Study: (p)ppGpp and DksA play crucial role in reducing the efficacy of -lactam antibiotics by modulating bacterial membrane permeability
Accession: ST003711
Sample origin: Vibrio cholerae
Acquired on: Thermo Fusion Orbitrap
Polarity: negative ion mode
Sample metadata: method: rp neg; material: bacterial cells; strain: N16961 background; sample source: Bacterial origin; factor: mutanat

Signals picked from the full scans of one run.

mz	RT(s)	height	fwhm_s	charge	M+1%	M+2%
855.4625	678	8.9e3	11	-	-	-
685.4819	678	8.9e3	43	-	-	-
702.4334	678	8.6e3	12	-	-	-
142.9924	678	7.6e3	98	-	-	-
202.9937	678	7.5e3	89	-	-	-
329.0037	678	7.3e3	32	-	-	-
850.4830	678	7.0e3	9	-	-	-
220.9844	678	6.8e3	41	-	-	-
194.9243	678	6.5e3	28	-	-	-
466.9959	678	5.7e3	39	-	-	-
195.0050	678	5.6e3	46	-	-	-
127.0147	678	5.5e3	21	-	-	-
431.0322	678	5.1e3	11	-	-	-
271.0013	680	9.6e3	117	-	-	-
451.0386	680	9.5e3	101	-	-	-
733.5031	680	9.5e3	46	-	-	-
432.9918	680	8.7e3	53	-	-	-
287.0326	680	8.3e3	87	-	-	-
371.0148	680	7.0e3	16	-	-	-
730.5033	680	6.9e3	23	-	-	-
696.4802	680	6.6e3	9	-	-	-
401.0418	680	6.4e3	27	-	-	-
565.0482	680	5.9e3	11	-	-	-
495.0076	680	5.6e3	30	-	-	-
365.0244	680	5.5e3	16	-	-	-
577.0112	680	4.4e3	18	-	-	-
702.5084	682	3.3e4	25	1	47	-
349.2418	682	2.4e4	16	-	-	-
676.4562	682	1.4e4	9	-	-	-
250.9950	682	1.4e4	55	-	-	-
368.9996	682	1.3e4	67	-	-	-
307.1950	682	1.2e4	12	-	-	-
417.0168	682	9.9e3	105	-	-	-
383.0150	682	9.8e3	42	-	-	-
419.0324	682	9.7e3	67	-	-	-
595.0219	682	8.7e3	39	-	-	-
227.0113	682	8.0e3	98	-	-	-
208.9843	682	7.9e3	96	-	-	-
382.9949	682	7.8e3	81	-	-	-
584.9982	682	7.6e3	9	-	-	-
317.0029	682	7.4e3	21	-	-	-
508.9857	682	6.8e3	30	-	-	-
399.0089	682	6.8e3	50	-	-	-
651.0265	682	6.6e3	37	-	-	-
429.0169	682	6.6e3	35	-	-	-
221.0043	682	6.6e3	57	-	-	-
548.9995	682	6.5e3	28	-	-	-
406.9955	682	6.1e3	9	-	-	-
298.9958	682	6.1e3	12	-	-	-
529.0109	682	6.0e3	27	-	-	-
255.0063	682	5.5e3	32	-	-	-
99.0086	682	5.4e3	25	-	-	-
144.0665	682	5.3e3	23	-	-	-
631.0199	682	5.1e3	16	-	-	-
589.0304	682	4.6e3	20	-	-	-
337.0295	684	1.5e4	115	-	-	-
333.0183	684	8.3e3	66	-	-	-
103.0035	684	7.6e3	74	-	-	-
356.9985	684	7.5e3	67	-	-	-
597.0181	684	7.2e3	21	-	-	-
531.0088	684	7.0e3	27	-	-	-
579.0079	684	6.8e3	23	-	-	-
463.0019	684	6.8e3	66	-	-	-
633.0360	684	6.7e3	62	-	-	-
117.9248	684	6.7e3	44	-	-	-
579.0272	684	6.7e3	23	-	-	-
599.0137	684	6.4e3	32	-	-	-
581.0058	684	6.0e3	28	-	-	-
420.9918	684	6.0e3	39	-	-	-
236.9793	684	6.0e3	34	-	-	-
267.0100	684	5.9e3	37	-	-	-
550.9955	684	5.5e3	9	-	-	-
454.9945	684	4.9e3	12	-	-	-
663.0086	684	4.6e3	18	-	-	-
758.4862	686	2.6e4	35	-	-	-
387.0261	686	1.7e4	71	-	-	-
777.5961	686	1.7e4	32	1	52	-
286.9963	686	1.2e4	108	-	-	-
335.0138	686	1.1e4	108	-	-	-
200.9980	686	1.1e4	80	-	-	-
789.4208	686	9.9e3	28	-	-	-
386.9900	686	9.5e3	59	-	-	-
317.0232	686	8.1e3	55	-	-	-
339.0082	686	7.8e3	53	-	-	-
502.9948	686	7.0e3	73	-	-	-
397.0105	686	6.8e3	27	-	-	-
347.0136	686	6.5e3	62	-	-	-
545.0247	686	5.8e3	14	-	-	-
531.0263	686	5.2e3	43	-	-	-
367.0198	687	1.0e4	62	-	-	-
433.0116	687	7.8e3	64	-	-	-
533.0418	687	7.5e3	27	-	-	-
415.0211	687	7.4e3	41	-	-	-
655.0014	687	6.2e3	27	-	-	-
547.0211	687	6.0e3	9	-	-	-
287.0125	687	6.0e3	23	-	-	-
394.9949	687	5.5e3	23	-	-	-
516.9931	687	5.0e3	12	-	-	-
562.9950	687	4.9e3	12	-	-	-
525.0178	687	4.9e3	14	-	-	-
353.2157	689	3.2e4	44	1	25	-
401.0056	689	1.1e4	73	-	-	-
174.9987	689	8.0e3	90	-	-	-
426.9824	689	7.0e3	69	-	-	-
563.0151	689	6.4e3	32	-	-	-
437.0039	689	6.4e3	32	-	-	-
178.9936	689	6.4e3	27	-	-	-
205.0094	689	6.3e3	64	-	-	-
269.2125	689	6.0e3	21	-	-	-
230.9888	689	5.6e3	14	-	-	-
617.0046	689	4.9e3	30	-	-	-
443.2476	691	3.5e4	9	-	-	-
173.9261	691	1.9e4	59	-	-	-
489.2532	691	1.3e4	9	-	-	-
551.2606	691	1.2e4	7	-	-	-
233.0044	691	9.5e3	101	-	-	-
339.1430	691	9.2e3	14	-	-	-
102.9318	693	1.2e4	71	-	-	-
336.9934	693	1.1e4	112	-	-	-
128.9967	693	8.4e3	92	-	-	-
416.9989	693	7.4e3	73	-	-	-
90.9952	693	6.9e3	25	-	-	-
388.9856	693	6.7e3	39	-	-	-
337.5431	694	1.2e4	14	-	-	-
319.0026	694	1.1e4	106	-	-	-
288.9919	694	9.1e3	101	-	-	-
463.0218	694	6.5e3	25	-	-	-
356.9793	694	6.0e3	23	-	-	-
274.9925	694	5.4e3	20	-	-	-
485.0241	694	5.2e3	21	-	-	-
186.9824	694	5.2e3	7	-	-	-
275.1690	694	4.8e3	7	-	-	-
340.8692	696	1.2e4	14	-	-	-
693.3265	696	7.3e3	14	-	-	-
351.0450	696	6.3e3	11	-	-	-
337.5493	696	6.3e3	14	-	-	-
340.8631	696	6.0e3	14	-	-	-
92.0076	696	6.0e3	20	-	-	-
183.0071	696	5.6e3	20	-	-	-
348.9930	696	4.8e3	11	-	-	-
303.2001	698	3.4e4	14	-	-	-
353.1425	698	3.3e4	5	-	-	-
440.1511	698	2.1e4	11	-	-	-
253.2174	698	1.9e4	7	-	-	-
127.0011	698	1.2e4	101	-	-	-
222.9836	698	1.2e4	76	-	-	-
385.0104	698	1.1e4	75	-	-	-
382.1457	698	1.0e4	12	-	-	-
224.9957	698	9.9e3	53	-	-	-
355.1950	698	9.0e3	21	-	-	-
389.0052	698	7.9e3	43	-	-	-
772.4537	698	6.4e3	14	-	-	-
503.0146	698	6.0e3	27	-	-	-
377.0042	698	6.0e3	11	-	-	-
137.0355	698	5.6e3	14	-	-	-
316.9868	698	5.5e3	43	-	-	-
428.9990	698	5.5e3	16	-	-	-
283.1376	698	5.4e3	14	-	-	-
497.0048	698	5.1e3	9	-	-	-
400.9857	698	4.8e3	18	-	-	-
339.2680	698	4.6e3	9	-	-	-
237.0357	698	4.5e3	12	-	-	-
159.0074	700	1.8e4	101	-	-	-
788.4179	700	1.6e4	34	-	-	-
465.0178	700	8.3e3	66	-	-	-
365.0041	700	8.0e3	89	-	-	-
481.0295	700	7.0e3	69	-	-	-
231.0060	700	6.8e3	27	-	-	-
367.0035	700	6.7e3	11	-	-	-
449.0059	700	6.6e3	43	-	-	-
257.0020	700	5.9e3	21	-	-	-
411.0074	700	5.1e3	23	-	-	-
751.4883	701	3.6e4	39	1	46	-
802.4731	701	1.8e4	28	1	40	-
367.2313	701	1.7e4	21	-	-	-
190.9937	701	1.2e4	113	-	-	-
170.9874	701	1.2e4	57	-	-	-
272.9806	701	9.8e3	71	-	-	-
391.2259	701	9.2e3	34	-	-	-
396.9916	701	6.6e3	7	-	-	-
210.9999	701	6.4e3	46	-	-	-
342.9999	701	6.1e3	23	-	-	-
535.0014	701	5.7e3	14	-	-	-
248.9977	701	5.3e3	9	-	-	-
431.0325	701	4.9e3	23	-	-	-
469.1580	703	1.8e4	12	-	-	-
162.9987	703	1.5e4	89	-	-	-
424.1778	703	1.3e4	20	-	-	-
475.1749	703	1.1e4	18	-	-	-
139.0763	703	1.1e4	83	-	-	-
238.9949	703	8.4e3	103	-	-	-
152.9968	703	8.1e3	96	-	-	-
204.9894	703	7.9e3	30	-	-	-
481.0125	703	7.7e3	78	-	-	-
230.9862	703	7.6e3	103	-	-	-
146.9873	703	7.6e3	30	-	-	-
269.0057	703	7.2e3	66	-	-	-
285.0169	703	6.5e3	28	-	-	-
397.1586	703	6.4e3	12	-	-	-
824.4678	705	3.3e4	27	-	-	-
